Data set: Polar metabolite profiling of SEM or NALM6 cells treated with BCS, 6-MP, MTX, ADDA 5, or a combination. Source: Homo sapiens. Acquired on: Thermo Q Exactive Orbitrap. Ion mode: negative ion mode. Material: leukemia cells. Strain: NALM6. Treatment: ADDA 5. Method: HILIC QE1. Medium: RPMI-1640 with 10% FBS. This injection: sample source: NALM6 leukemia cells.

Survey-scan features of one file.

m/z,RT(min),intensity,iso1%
383.986,7.79,1.0e7,13
173.009,7.79,7.8e6,-
151.004,7.82,1.1e7,-
145.062,7.98,3.0e7,5
375.038,7.98,1.2e7,15
101.025,7.98,1.1e7,-
124.007,8.01,4.2e7,-
191.020,8.04,6.5e7,6
351.058,8.04,5.2e7,14
394.966,8.04,3.6e7,16
367.052,8.04,3.4e7,12
175.017,8.04,2.2e7,-
359.043,8.04,2.1e7,15
373.040,8.04,1.6e7,31
300.040,8.04,9.4e6,9
351.058,8.12,9.7e7,16
394.966,8.12,5.5e7,17
359.043,8.12,4.5e7,16
175.033,8.12,4.0e7,-
367.052,8.12,3.1e7,-
87.009,8.12,2.5e7,-
358.047,8.12,1.1e7,-
607.939,8.12,9.3e6,24
306.986,8.12,9.1e6,14
175.025,8.14,5.2e9,7
115.004,8.14,1.6e8,-
373.040,8.14,2.3e7,24
173.010,8.14,8.0e6,-
142.999,8.17,1.3e7,-
351.058,8.22,9.3e7,12
394.965,8.22,4.2e7,-
367.053,8.22,2.0e7,-
112.988,8.22,8.0e6,-
174.017,8.25,8.9e7,-
351.058,8.30,9.5e7,14
394.965,8.30,3.9e7,14
373.039,8.30,2.7e7,21
359.043,8.30,2.3e7,-
87.009,8.30,2.3e7,-
197.987,8.36,4.8e7,-
351.058,8.38,7.1e7,-
394.965,8.38,4.1e7,16
191.020,8.38,3.9e7,-
175.019,8.38,2.9e7,-
129.019,8.38,2.3e7,-
367.052,8.38,2.2e7,13
127.004,8.38,1.6e7,-
277.057,8.38,1.2e7,10
375.038,8.38,9.5e6,16
175.015,8.38,8.2e6,-
112.988,8.38,7.7e6,-
115.004,8.44,3.1e7,-
174.017,8.47,3.6e7,-
128.035,8.49,4.2e7,6
102.056,8.49,1.6e7,-
146.046,8.52,1.7e8,6
277.057,8.52,8.8e6,-
128.035,8.60,3.5e7,-
174.017,8.60,2.0e7,-
191.020,8.63,4.3e7,-
367.052,8.63,1.8e7,12
394.966,8.71,4.0e7,15
145.014,8.71,3.2e7,5
94.981,8.71,1.1e7,-
135.030,8.71,8.7e6,5
75.009,8.81,1.4e7,-
153.997,8.87,5.3e7,8
503.056,8.87,3.4e7,21
304.062,8.87,2.8e7,10
435.079,8.87,7.9e6,-
87.009,8.90,9.2e6,-
171.007,8.92,8.2e6,3
135.030,8.95,9.8e6,5
87.009,8.98,2.7e7,-
75.009,8.98,2.3e7,3
339.960,8.98,1.7e7,13
164.057,8.98,1.5e7,5
94.981,8.98,9.6e6,-
87.009,9.14,7.2e7,3
391.034,9.14,3.1e7,12
101.024,9.14,2.3e7,5
383.048,9.14,2.2e7,12
277.944,9.14,1.8e7,6
147.030,9.16,2.4e8,6
191.020,9.16,2.2e8,7
129.019,9.16,2.1e8,6
209.031,9.16,4.7e7,6
409.044,9.16,4.3e7,14
111.009,9.16,4.2e7,6
165.041,9.16,3.8e7,5
145.014,9.16,2.5e7,7
401.058,9.16,2.5e7,14
427.054,9.16,2.1e7,13
394.966,9.16,1.8e7,14
419.069,9.16,1.7e7,14
99.009,9.16,1.6e7,4
85.030,9.16,1.3e7,5
408.048,9.16,1.1e7,-
173.009,9.16,9.3e6,-
135.030,9.16,8.6e6,-
606.076,9.16,8.4e6,21
87.009,9.19,5.5e7,4
127.004,9.27,1.7e7,-
115.004,9.33,1.5e7,4
146.022,9.33,1.2e7,-
147.030,9.38,2.9e8,-
129.019,9.38,2.6e8,5
191.020,9.38,2.2e8,7
87.009,9.38,9.7e7,3
111.009,9.38,5.9e7,5
209.031,9.38,5.1e7,6
101.024,9.38,2.8e7,-
383.048,9.38,2.2e7,13
99.009,9.38,2.2e7,4
401.058,9.38,2.2e7,14
85.030,9.38,2.1e7,-
419.069,9.38,1.4e7,15
75.009,9.38,9.0e6,-
85.030,9.51,1.3e7,-
163.025,9.54,9.7e7,5
207.015,9.54,7.1e7,6
105.019,9.54,3.9e7,4
407.028,9.54,3.3e7,13
423.023,9.54,3.2e7,13
394.966,9.54,2.5e7,16
425.039,9.54,2.2e7,15
101.025,9.54,2.0e7,5
426.955,9.54,1.9e7,14
94.981,9.54,9.4e6,-
427.054,9.54,9.2e6,-
406.032,9.54,8.8e6,-
422.027,9.54,8.7e6,-
153.997,9.57,2.3e7,-
127.004,9.57,2.1e7,5
245.972,9.57,1.1e7,10
99.009,9.57,1.0e7,-
135.030,9.57,9.0e6,5
423.023,9.65,2.4e7,14
394.966,9.65,2.3e7,14
407.028,9.65,2.1e7,13
426.955,9.65,1.6e7,15
425.039,9.65,1.3e7,15
409.044,9.65,7.6e6,12
394.966,9.78,3.1e7,15
426.955,9.78,1.7e7,16
393.013,9.78,1.6e7,12
578.960,9.78,1.0e7,23
407.028,9.78,9.6e6,-
377.018,9.78,9.1e6,12
133.014,9.89,9.0e7,-
394.966,9.89,2.3e7,15
179.056,9.89,1.3e7,7
363.002,9.89,1.2e7,11
319.012,9.89,1.0e7,9
426.956,9.89,8.2e6,-
129.019,9.97,3.3e7,5
147.030,9.97,2.0e7,-
175.025,9.97,1.7e7,7
127.004,9.97,1.4e7,5
128.035,9.97,1.2e7,-
111.009,9.97,1.2e7,-
115.004,9.97,1.1e7,-
145.014,9.97,8.6e6,-
153.997,10.00,3.2e7,5
394.966,10.00,3.2e7,16
393.013,10.00,1.3e7,11
578.960,10.00,1.1e7,23
393.013,10.05,7.7e6,-
135.030,10.16,4.4e8,5
423.024,10.16,2.6e8,13
422.027,10.16,6.2e7,-
394.966,10.16,2.1e7,16
105.019,10.16,9.5e6,-
128.035,10.16,9.0e6,-
393.013,10.16,8.6e6,-
207.015,10.24,6.9e7,-
423.023,10.30,1.2e8,-
422.027,10.30,2.9e7,-
505.989,10.37,1.1e7,12
207.015,10.40,1.9e7,-
423.023,10.54,4.8e7,-
197.987,10.76,2.6e7,8
129.019,10.76,9.1e6,6
128.035,10.76,8.4e6,5
135.030,10.78,1.2e8,5
423.023,10.78,5.3e7,13
335.007,10.78,2.4e7,9
153.997,10.78,2.3e7,5
394.966,10.78,2.1e7,15
422.027,10.78,1.3e7,-
145.014,10.78,1.0e7,5
118.999,10.86,2.2e7,-
94.981,10.86,1.1e7,-
209.031,10.94,2.8e7,7
165.041,11.03,5.8e7,5
88.988,11.03,1.9e7,-
154.015,11.03,1.0e7,2
427.054,11.03,9.6e6,14
307.012,11.08,1.4e7,9
94.981,11.22,8.5e6,-
198.005,11.24,1.4e7,7
204.999,11.24,1.3e7,-
135.030,11.24,9.4e6,-
394.966,11.24,8.9e6,14
154.015,11.54,4.3e7,6
153.997,11.54,3.5e7,6
198.004,11.54,2.2e7,8
394.966,11.54,1.4e7,15
216.015,11.54,7.8e6,7
191.020,11.57,8.0e6,7
94.981,11.73,1.1e7,-
106.996,11.76,3.5e7,7
154.014,11.76,3.5e7,6
198.004,11.76,2.2e7,7
191.020,11.76,2.1e7,7
394.966,11.76,2.0e7,15
106.996,11.82,1.7e7,-
153.997,11.95,2.3e8,6
197.987,11.95,1.5e8,8
106.996,11.95,6.1e7,-
123.999,11.95,3.3e7,7
213.982,11.95,1.9e7,8
394.966,11.95,1.6e7,15
94.981,12.09,9.4e6,-
116.983,12.12,1.6e7,-
198.004,12.12,1.3e7,8
394.966,12.14,9.6e6,15
153.997,12.25,2.2e7,6
198.004,12.31,1.2e7,7
116.983,12.33,3.1e7,-
116.983,12.55,1.6e7,-
197.987,12.64,1.1e7,7
153.997,12.64,8.3e6,-
198.004,12.66,2.2e7,7
154.015,12.66,8.2e6,6
189.004,12.66,8.1e6,-
154.015,12.91,1.9e7,6
394.966,12.91,1.0e7,17
198.005,13.02,3.5e7,8
154.015,13.21,1.2e7,6
394.966,13.21,9.1e6,16
153.997,13.21,7.9e6,5
198.004,13.49,2.2e7,-
154.015,13.49,8.3e6,-
320.063,13.51,1.5e7,12
302.052,13.51,8.2e6,11
154.015,13.62,9.8e6,6
198.004,13.84,1.8e7,8
154.015,13.84,9.8e6,-
394.966,13.84,9.3e6,16
198.004,14.17,1.6e7,8
394.966,14.17,1.0e7,16
154.015,14.17,8.6e6,6
394.966,14.25,1.1e7,15
153.997,14.28,8.0e6,4
94.981,14.44,1.1e7,-
198.004,14.80,1.7e7,7
214.000,14.80,1.2e7,8
154.015,14.80,8.3e6,6
394.966,14.96,1.3e7,15
94.981,14.99,9.6e6,-
213.982,15.04,1.1e7,6
410.961,15.12,2.2e7,15
94.981,15.21,9.4e6,-
410.961,15.28,7.0e7,16
94.981,15.43,9.5e6,-
94.981,15.73,8.1e6,-
94.981,15.83,8.6e6,-
363.978,16.03,1.1e7,14
94.981,16.19,8.6e6,-
94.981,16.35,8.7e6,-
94.981,17.01,8.5e6,-
94.981,17.20,8.2e6,-
94.981,17.31,7.8e6,-
